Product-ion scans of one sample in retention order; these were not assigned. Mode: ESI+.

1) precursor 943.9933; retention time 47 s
m/z | 943.9958 | 337.0618 | 247.1846 | 775.9150 | 297.1585 | 546.9963 | 433.8849 | 677.9031 | 233.0609 | 575.7479 | 572.3758 | 852.7123 | 419.1549 | 581.0077 | 470.8601 | 683.6086 | 657.9996 | 624.9437
Relative | 999 | 146 | 94 | 94 | 85 | 85 | 80 | 80 | 78 | 73 | 66 | 66 | 64 | 64 | 56 | 56 | 52 | 45

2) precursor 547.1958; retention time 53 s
m/z | 337.1041 | 338.1079 | 233.0780 | 234.0862 | 337.4194 | 233.8780 | 274.1109 | 365.1264 | 174.0932 | 229.9078 | 336.9530 | 310.0974 | 150.0600 | 169.0305 | 374.1388 | 227.2643 | 339.1224 | 359.1254
Relative | 999 | 239 | 167 | 49 | 43 | 39 | 37 | 33 | 26 | 25 | 25 | 24 | 23 | 22 | 22 | 21 | 21 | 21

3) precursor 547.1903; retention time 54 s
m/z | 337.1055 | 338.1125 | 233.0788 | 339.1215 | 280.0251 | 203.0235 | 337.0274 | 445.1067 | 300.9931 | 365.1263 | 385.0241 | 284.0299 | 495.8447 | 235.0832 | 308.9911 | 336.9613 | 429.0794 | 483.0517
Relative | 999 | 257 | 156 | 67 | 45 | 38 | 37 | 35 | 31 | 31 | 30 | 24 | 24 | 23 | 23 | 22 | 21 | 21

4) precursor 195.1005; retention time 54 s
m/z | 195.1020 | 133.0879
Relative | 999 | 42

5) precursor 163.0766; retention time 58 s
m/z | 163.0781 | 105.0351 | 127.0757
Relative | 999 | 456 | 117

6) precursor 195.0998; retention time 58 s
m/z | 195.0981 | 95.0845 | 191.0603 | 133.0995 | 123.0789 | 99.0450 | 175.9635
Relative | 999 | 104 | 84 | 83 | 69 | 66 | 66

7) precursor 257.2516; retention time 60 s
m/z | 163.0733 | 239.1294 | 257.2516 | 117.0868 | 161.0134 | 178.9974 | 247.0817 | 203.1399 | 200.9880 | 163.0421 | 249.0968 | 206.7663
Relative | 999 | 449 | 326 | 236 | 228 | 228 | 224 | 212 | 188 | 171 | 139 | 77

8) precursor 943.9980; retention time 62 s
m/z | 943.9927 | 337.1095 | 679.9231 | 365.1443 | 902.0120 | 261.0167 | 284.0336 | 324.8516 | 810.1422 | 546.0087 | 876.4648 | 901.9514
Relative | 999 | 118 | 105 | 98 | 93 | 88 | 88 | 83 | 76 | 69 | 51 | 47

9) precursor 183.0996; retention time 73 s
m/z | 183.0969 | 165.0983 | 97.9613 | 177.9313 | 97.0556 | 165.1235 | 83.0089 | 159.9566 | 154.9398 | 159.9372 | 177.9877 | 159.9761
Relative | 999 | 101 | 74 | 72 | 67 | 67 | 65 | 65 | 64 | 64 | 64 | 41

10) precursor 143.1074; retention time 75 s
m/z | 143.1095 | 125.0965 | 83.0866 | 107.0897 | 81.0631
Relative | 999 | 807 | 384 | 235 | 192

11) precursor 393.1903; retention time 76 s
m/z | 233.0795 | 235.1379 | 149.0586 | 151.0947 | 233.0408 | 234.0775 | 305.0749 | 183.0990 | 377.2993 | 261.0671 | 376.1489 | 293.1886 | 221.0537 | 235.8474 | 246.9545 | 247.0741 | 136.0052 | 352.1346
Relative | 999 | 182 | 147 | 116 | 109 | 107 | 93 | 91 | 87 | 83 | 83 | 78 | 74 | 70 | 70 | 70 | 66 | 66

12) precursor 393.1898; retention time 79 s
m/z | 233.0752 | 234.0860 | 183.1039 | 143.0657 | 183.0824 | 309.1464 | 347.1872 | 357.2422 | 385.0218 | 216.0329 | 307.1006 | 358.1085 | 327.1590 | 354.1668 | 147.1158 | 311.1814 | 307.2336 | 219.8764
Relative | 999 | 391 | 137 | 118 | 113 | 82 | 80 | 78 | 78 | 67 | 65 | 65 | 64 | 54 | 47 | 46 | 44 | 31

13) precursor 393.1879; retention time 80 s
m/z | 233.0791 | 183.0961 | 149.0076 | 235.1016 | 346.0865 | 234.9896 | 163.0637 | 325.1203 | 183.0337 | 329.1631 | 303.0979 | 390.9725 | 343.2938
Relative | 999 | 233 | 208 | 126 | 111 | 104 | 97 | 90 | 88 | 75 | 66 | 66 | 22

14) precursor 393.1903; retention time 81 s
m/z | 233.0780 | 183.0943 | 305.2503 | 233.0422 | 233.0169 | 195.1036 | 268.1807 | 280.0524 | 234.0894 | 276.1876 | 217.0657 | 348.1748 | 359.1442 | 235.0507 | 167.0257 | 262.0773 | 199.0402 | 246.8992
Relative | 999 | 279 | 279 | 232 | 213 | 201 | 194 | 186 | 155 | 155 | 151 | 139 | 139 | 128 | 116 | 93 | 70 | 54

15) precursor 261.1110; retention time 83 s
m/z | 261.1126 | 143.1130 | 244.2082 | 243.0351
Relative | 999 | 91 | 52 | 33

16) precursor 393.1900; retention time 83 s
m/z | 233.0803 | 233.0327 | 234.0869 | 235.0796 | 216.9775 | 183.0995 | 233.1272 | 359.1867 | 182.0495 | 150.0014 | 199.0637 | 370.1853 | 232.0819 | 233.0048 | 377.3366 | 357.2265 | 393.1853 | 217.0696
Relative | 999 | 327 | 219 | 196 | 188 | 152 | 139 | 131 | 129 | 114 | 110 | 110 | 107 | 103 | 99 | 97 | 97 | 86

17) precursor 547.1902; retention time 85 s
m/z | 337.1058 | 338.1001 | 407.0627 | 233.0692 | 339.1056 | 359.0900 | 356.1067 | 233.9772 | 499.9661 | 384.1409 | 338.0607 | 305.0858 | 356.1367 | 336.9516 | 402.9997 | 406.2855 | 499.1570
Relative | 999 | 126 | 118 | 111 | 97 | 39 | 36 | 35 | 32 | 28 | 27 | 27 | 26 | 25 | 24 | 24 | 22

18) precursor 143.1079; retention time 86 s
m/z | 143.1093 | 125.0994 | 108.0837 | 97.1010 | 97.9618 | 85.0627 | 97.0889
Relative | 999 | 245 | 164 | 156 | 102 | 100 | 97

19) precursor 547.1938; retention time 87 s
m/z | 337.1047 | 338.1083 | 233.0762 | 339.1119 | 365.1338 | 259.9164 | 285.1081 | 274.9740 | 257.0349 | 314.9744 | 336.9418 | 339.0842 | 365.1036 | 199.0654 | 233.0328 | 267.0027 | 217.0815 | 338.0360
Relative | 999 | 269 | 237 | 81 | 56 | 52 | 42 | 41 | 38 | 38 | 32 | 32 | 32 | 30 | 29 | 28 | 27 | 27

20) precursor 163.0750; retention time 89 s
m/z | 163.0731 | 105.0340 | 106.0391 | 121.9713
Relative | 999 | 491 | 133 | 42

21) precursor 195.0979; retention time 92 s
m/z | 179.0694 | 188.9834
Relative | 999 | 745

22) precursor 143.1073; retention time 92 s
m/z | 143.1096 | 125.0941 | 125.0769
Relative | 999 | 595 | 133

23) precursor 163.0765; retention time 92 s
m/z | 105.0341 | 107.0877
Relative | 999 | 248

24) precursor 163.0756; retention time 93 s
m/z | 163.0763 | 105.0373
Relative | 999 | 164

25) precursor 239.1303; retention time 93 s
m/z | 163.0752 | 105.0359 | 81.0747 | 164.0766 | 107.0478 | 233.0991 | 111.1207 | 185.0454 | 117.0885 | 83.0844
Relative | 999 | 245 | 141 | 135 | 133 | 106 | 104 | 96 | 75 | 42

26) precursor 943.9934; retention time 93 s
m/z | 943.9897 | 569.2848 | 281.9857 | 339.1047 | 941.5537 | 483.0681 | 237.0626 | 253.1422 | 537.8076 | 761.0960 | 686.6639 | 755.0508 | 901.9803 | 746.7729 | 647.0652
Relative | 999 | 183 | 138 | 113 | 92 | 88 | 86 | 86 | 86 | 72 | 65 | 54 | 50 | 45 | 38

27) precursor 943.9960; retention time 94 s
m/z | 944.0093 | 489.9695 | 688.0261 | 247.0142 | 462.9865 | 399.0848 | 351.1251 | 801.0338 | 735.0406
Relative | 999 | 163 | 133 | 117 | 105 | 96 | 77 | 49 | 37

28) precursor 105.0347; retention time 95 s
m/z | 105.0352 | 105.0100
Relative | 999 | 110

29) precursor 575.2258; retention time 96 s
m/z | 337.0983 | 365.1288 | 261.1083 | 338.0846 | 366.1417 | 338.1075 | 336.9792 | 365.0551 | 233.0299 | 150.0597 | 261.0300 | 262.1014 | 427.1001 | 183.0661 | 367.1613 | 559.0377 | 234.0790 | 367.0943
Relative | 999 | 893 | 427 | 215 | 203 | 189 | 144 | 95 | 87 | 80 | 71 | 66 | 65 | 63 | 62 | 56 | 50 | 49

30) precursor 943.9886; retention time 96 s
m/z | 743.0529 | 728.1108 | 473.9397 | 366.1237 | 442.7886 | 350.9687 | 734.9763 | 745.1307 | 640.8589 | 691.4055 | 663.3525 | 565.9530 | 687.9663 | 871.0134 | 784.1364 | 855.3564
Relative | 999 | 904 | 666 | 603 | 603 | 555 | 555 | 555 | 444 | 428 | 381 | 349 | 349 | 333 | 317 | 238

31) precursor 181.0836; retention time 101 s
m/z | 181.0827 | 165.1294 | 159.9676 | 81.0360 | 105.0319 | 163.0816 | 165.0308 | 162.1258 | 141.9541 | 165.0726 | 157.9633 | 137.0404
Relative | 999 | 61 | 46 | 39 | 33 | 33 | 32 | 23 | 21 | 19 | 14 | 11

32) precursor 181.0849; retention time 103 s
m/z | 181.0829 | 159.9692 | 97.9680 | 177.9769 | 106.0352
Relative | 999 | 85 | 53 | 52 | 13

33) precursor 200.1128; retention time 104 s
m/z | 155.0726 | 176.9830 | 139.0346
Relative | 999 | 952 | 625

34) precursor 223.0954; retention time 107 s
m/z | 200.9637 | 181.0903 | 198.9531 | 187.0601 | 215.0218 | 204.0695 | 188.9645
Relative | 999 | 803 | 714 | 660 | 642 | 321 | 303

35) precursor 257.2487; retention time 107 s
m/z | 257.2450 | 239.1431 | 163.0760 | 117.0660 | 103.0837 | 213.1057 | 133.0723 | 233.0367 | 164.0841 | 89.0475 | 240.1624 | 199.0661 | 251.1076 | 151.0225 | 247.0781 | 248.0862 | 118.1141
Relative | 999 | 808 | 551 | 360 | 336 | 252 | 238 | 224 | 201 | 196 | 168 | 163 | 149 | 140 | 135 | 89 | 51

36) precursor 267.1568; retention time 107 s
m/z | 267.1573 | 263.0128 | 205.0643 | 85.0980 | 163.1161 | 227.9966 | 209.1203 | 249.1579 | 174.1350 | 249.1267 | 143.0276 | 241.0146
Relative | 999 | 225 | 205 | 201 | 188 | 177 | 170 | 167 | 150 | 130 | 61 | 48

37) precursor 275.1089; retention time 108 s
m/z | 275.1107 | 161.0223 | 185.0987 | 105.0291 | 219.1369 | 247.0541 | 95.0525 | 221.0676 | 273.1692 | 217.0462
Relative | 999 | 274 | 224 | 201 | 193 | 185 | 158 | 150 | 104 | 62

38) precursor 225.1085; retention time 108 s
m/z | 225.1100 | 173.1206 | 183.1099 | 105.0159 | 202.9799 | 151.0712 | 167.0648 | 116.9823 | 168.0983 | 223.0908 | 193.0547 | 93.0457 | 136.9182 | 107.0921
Relative | 999 | 165 | 160 | 153 | 140 | 138 | 133 | 118 | 115 | 115 | 113 | 103 | 50 | 35

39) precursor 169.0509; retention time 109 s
m/z | 169.0545 | 140.4498
Relative | 999 | 79

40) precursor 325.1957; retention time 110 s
m/z | 121.1020 | 169.0247 | 267.0855 | 241.2243 | 197.0782 | 259.0516 | 281.9928 | 285.0663 | 286.2682 | 301.0007 | 323.1687 | 189.0553 | 302.9233 | 249.1056 | 275.1104 | 265.2173 | 266.1389 | 175.1071
Relative | 999 | 939 | 924 | 894 | 880 | 790 | 775 | 775 | 760 | 760 | 715 | 686 | 686 | 671 | 656 | 626 | 626 | 611

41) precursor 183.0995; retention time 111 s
m/z | 183.0982 | 159.9675 | 81.0599 | 165.0853 | 159.8999 | 148.0841 | 159.9403 | 167.1050 | 143.0732 | 141.0949 | 144.0118 | 148.9739 | 101.0525 | 123.0809 | 97.9632 | 108.9628 | 137.0466 | 141.9707
Relative | 999 | 148 | 143 | 135 | 107 | 85 | 84 | 75 | 70 | 68 | 68 | 67 | 60 | 59 | 58 | 58 | 56 | 56

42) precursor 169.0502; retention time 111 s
m/z | 169.0521 | 109.0364 | 109.0231
Relative | 999 | 103 | 59

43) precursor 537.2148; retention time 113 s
m/z | 337.1028 | 338.1086 | 225.1075 | 365.1337 | 247.0666 | 313.2086 | 339.1021 | 261.1002 | 149.8970 | 383.1779 | 339.0407 | 336.9770 | 375.0867 | 247.9212 | 519.4675 | 149.1156 | 343.0686 | 225.0779
Relative | 999 | 210 | 164 | 122 | 70 | 55 | 55 | 54 | 47 | 46 | 45 | 42 | 40 | 37 | 36 | 35 | 33 | 32

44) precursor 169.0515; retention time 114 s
m/z | 169.0520 | 141.0600 | 126.0275 | 109.0282 | 109.0568 | 136.9361
Relative | 999 | 98 | 93 | 89 | 53 | 31

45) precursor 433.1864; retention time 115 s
m/z | 233.0823 | 225.1193 | 234.0946 | 223.0975 | 169.0452 | 226.1012 | 255.0553 | 306.9908 | 411.1601 | 345.0252 | 261.0812 | 231.0482 | 259.0596 | 265.1321 | 232.9312 | 262.1159 | 399.1558 | 355.2033
Relative | 999 | 209 | 164 | 160 | 138 | 114 | 112 | 95 | 95 | 93 | 91 | 89 | 89 | 89 | 88 | 88 | 88 | 84

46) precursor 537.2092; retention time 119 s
m/z | 337.1042 | 225.1096 | 337.0500 | 338.1122 | 226.1023 | 447.1207 | 165.0754 | 223.1310 | 269.1632 | 103.8682 | 289.2045 | 336.1751 | 198.0047 | 338.0731 | 326.2042 | 336.9398 | 327.2064 | 365.1071
Relative | 999 | 154 | 119 | 108 | 70 | 57 | 52 | 50 | 47 | 42 | 41 | 38 | 36 | 36 | 34 | 34 | 33 | 31

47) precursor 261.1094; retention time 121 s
m/z | 261.1063 | 195.0982 | 187.0313 | 183.1023 | 95.0475 | 99.0484 | 243.1551 | 196.9892 | 227.0569 | 227.0878 | 190.0660 | 215.9703
Relative | 999 | 63 | 53 | 52 | 46 | 38 | 37 | 35 | 32 | 27 | 26 | 21

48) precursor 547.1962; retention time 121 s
m/z | 337.1044 | 337.0620 | 338.1040 | 233.0781 | 338.0647 | 407.0448 | 339.1165 | 383.1454 | 367.1417 | 242.0444 | 327.1035 | 305.1047 | 265.1214 | 235.0863 | 211.1031 | 357.2335
Relative | 999 | 156 | 138 | 96 | 48 | 36 | 34 | 27 | 25 | 25 | 23 | 22 | 21 | 21 | 20 | 20

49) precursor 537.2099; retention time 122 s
m/z | 337.1087 | 337.0440 | 365.1356 | 325.1348 | 225.1166 | 151.0372 | 164.0337 | 229.0593 | 249.0737 | 341.1875 | 249.1139 | 325.2027 | 223.0907 | 291.0800 | 206.9689 | 338.0915 | 288.0842 | 206.0525
Relative | 999 | 144 | 105 | 95 | 88 | 86 | 78 | 72 | 72 | 72 | 69 | 65 | 64 | 64 | 61 | 61 | 57 | 56

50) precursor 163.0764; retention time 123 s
m/z | 163.0775 | 105.0350 | 145.1034 | 127.1980
Relative | 999 | 337 | 70 | 28

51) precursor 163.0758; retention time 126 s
m/z | 163.0760 | 105.0267
Relative | 999 | 197

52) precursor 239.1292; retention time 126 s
m/z | 163.0737 | 239.1310 | 163.0528 | 117.0893 | 105.0360 | 109.0553 | 163.0220 | 211.9463 | 181.0882 | 235.0385 | 169.0542 | 223.1322 | 99.0408 | 197.1259 | 217.0407 | 179.1016 | 109.0912
Relative | 999 | 513 | 470 | 448 | 293 | 251 | 235 | 220 | 208 | 193 | 189 | 185 | 150 | 150 | 147 | 81 | 46

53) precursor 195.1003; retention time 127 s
m/z | 195.0971 | 174.0041 | 169.0542 | 179.0584 | 192.0282 | 167.0609
Relative | 999 | 99 | 89 | 83 | 76 | 37

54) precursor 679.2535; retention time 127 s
m/z | 365.1374 | 337.1050 | 366.1396 | 338.1110 | 365.0600 | 337.0567 | 243.1035 | 339.1069 | 365.0064 | 123.0420 | 368.1459 | 375.1618 | 465.0462
Relative | 999 | 557 | 237 | 140 | 61 | 53 | 49 | 41 | 35 | 26 | 24 | 23 | 20

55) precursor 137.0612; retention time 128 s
m/z | 137.0592 | 137.0963 | 137.0010 | 136.9587
Relative | 999 | 248 | 86 | 39

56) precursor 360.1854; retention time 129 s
m/z | 163.0758 | 181.0501 | 105.0366 | 164.0799 | 163.0378 | 185.1016 | 182.0593 | 297.1143 | 219.1267 | 105.0209 | 106.0393 | 319.0312 | 164.0500 | 343.0849 | 308.1631 | 315.0225 | 91.0538 | 169.1030
Relative | 999 | 633 | 279 | 238 | 123 | 57 | 56 | 55 | 52 | 51 | 50 | 49 | 48 | 48 | 46 | 44 | 40 | 40

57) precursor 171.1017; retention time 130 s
m/z | 160.0446 | 133.0023 | 162.0128
Relative | 999 | 856 | 714

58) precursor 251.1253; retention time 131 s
m/z | 251.1244 | 95.0921 | 105.0369 | 247.1036 | 232.1638 | 159.1042 | 209.1074 | 228.0668 | 235.1054 | 235.1360
Relative | 999 | 87 | 80 | 77 | 61 | 54 | 52 | 49 | 41 | 36

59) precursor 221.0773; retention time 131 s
m/z | 158.9386 | 105.0698 | 216.9702 | 176.0503 | 219.0238 | 185.1189 | 107.0860
Relative | 999 | 964 | 706 | 689 | 654 | 637 | 551

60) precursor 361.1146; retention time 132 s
m/z | 163.0738 | 181.0497 | 164.0742 | 199.0560 | 101.0599 | 182.0580 | 105.0359 | 343.0705 | 343.0509 | 325.0668 | 131.0748 | 164.0320 | 259.0358 | 155.0714 | 105.0120 | 167.0728 | 182.0244 | 325.0922
Relative | 999 | 976 | 141 | 103 | 92 | 92 | 84 | 81 | 68 | 62 | 54 | 50 | 49 | 47 | 47 | 44 | 41 | 41

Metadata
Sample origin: Homo sapiens
Acquired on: maXis
This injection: method: reverse phase C18, positive ESI, maXis II; extract: 80% methanol; clinical group: deceased; treatment: decomposition of donor body outdoors; material: skin swab
Title: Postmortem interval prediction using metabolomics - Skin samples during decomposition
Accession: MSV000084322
